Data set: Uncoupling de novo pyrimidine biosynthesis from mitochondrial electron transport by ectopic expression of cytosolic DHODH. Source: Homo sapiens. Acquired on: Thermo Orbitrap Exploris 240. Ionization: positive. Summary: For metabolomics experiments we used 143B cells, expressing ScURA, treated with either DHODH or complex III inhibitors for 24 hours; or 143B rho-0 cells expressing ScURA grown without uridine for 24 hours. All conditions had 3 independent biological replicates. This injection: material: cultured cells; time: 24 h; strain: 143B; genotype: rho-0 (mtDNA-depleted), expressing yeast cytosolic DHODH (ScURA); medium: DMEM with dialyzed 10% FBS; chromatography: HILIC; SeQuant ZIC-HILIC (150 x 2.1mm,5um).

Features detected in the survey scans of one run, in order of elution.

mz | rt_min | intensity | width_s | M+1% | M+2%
643.927 | 9.25 | 1.4e5 | 13 | - | -
525.030 | 9.25 | 1.4e5 | 10 | - | -
593.059 | 9.25 | 1.1e5 | 21 | - | -
139.018 | 9.25 | 9.0e4 | 19 | - | -
677.781 | 9.25 | 8.9e4 | 7 | - | -
712.223 | 9.25 | 8.8e4 | 13 | - | -
298.059 | 9.25 | 7.8e4 | 11 | - | -
593.185 | 9.25 | 7.5e4 | 23 | - | -
176.092 | 9.25 | 7.5e4 | 10 | - | -
545.949 | 9.25 | 7.5e4 | 11 | - | -
146.081 | 9.25 | 7.2e4 | 381 | - | -
760.586 | 9.25 | 7.1e4 | 16 | - | -
679.210 | 9.25 | 6.7e4 | 6 | - | -
529.973 | 9.26 | 1.0e6 | 11 | 20 | 14
706.083 | 9.26 | 7.9e5 | 38 | - | -
570.999 | 9.26 | 5.3e5 | 10 | 25 | 16
563.923 | 9.26 | 3.3e5 | 12 | 59 | 42
131.118 | 9.26 | 2.5e5 | 15 | - | -
621.319 | 9.26 | 2.1e5 | 28 | - | -
828.424 | 9.26 | 1.5e5 | 9 | - | -
710.508 | 9.26 | 1.5e5 | 25 | - | -
586.977 | 9.26 | 1.5e5 | 12 | - | -
213.095 | 9.26 | 1.4e5 | 14 | - | -
706.799 | 9.26 | 1.3e5 | 25 | - | -
677.353 | 9.26 | 1.0e5 | 6 | - | -
258.110 | 9.26 | 1.0e5 | 19 | - | -
719.091 | 9.26 | 1.0e5 | 13 | - | -
857.371 | 9.26 | 9.7e4 | 11 | - | -
766.624 | 9.26 | 8.5e4 | 10 | - | -
127.001 | 9.26 | 8.3e4 | 11 | - | -
549.511 | 9.26 | 7.6e4 | 9 | - | -
679.354 | 9.26 | 6.7e4 | 13 | - | -
709.725 | 9.26 | 6.6e4 | 8 | - | -
709.792 | 9.28 | 3.9e5 | 26 | - | -
136.062 | 9.28 | 3.8e5 | 19 | - | -
212.089 | 9.28 | 1.5e5 | 18 | - | -
295.114 | 9.28 | 1.5e5 | 11 | - | -
596.062 | 9.28 | 1.3e5 | 15 | - | -
580.950 | 9.28 | 1.3e5 | 13 | 44 | 45
240.144 | 9.28 | 1.3e5 | 61 | - | -
